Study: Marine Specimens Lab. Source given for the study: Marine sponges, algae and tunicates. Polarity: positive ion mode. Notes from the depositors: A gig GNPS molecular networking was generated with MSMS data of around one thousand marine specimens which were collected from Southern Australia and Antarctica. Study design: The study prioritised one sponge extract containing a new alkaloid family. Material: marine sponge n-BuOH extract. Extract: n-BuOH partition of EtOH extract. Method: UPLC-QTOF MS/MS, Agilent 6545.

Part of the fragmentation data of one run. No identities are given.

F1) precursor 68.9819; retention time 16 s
Intense (above 30% of base peak): 56.049 | Moderate (5-30%): 54.032

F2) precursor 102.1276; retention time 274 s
Intense (above 30% of base peak): 58.064
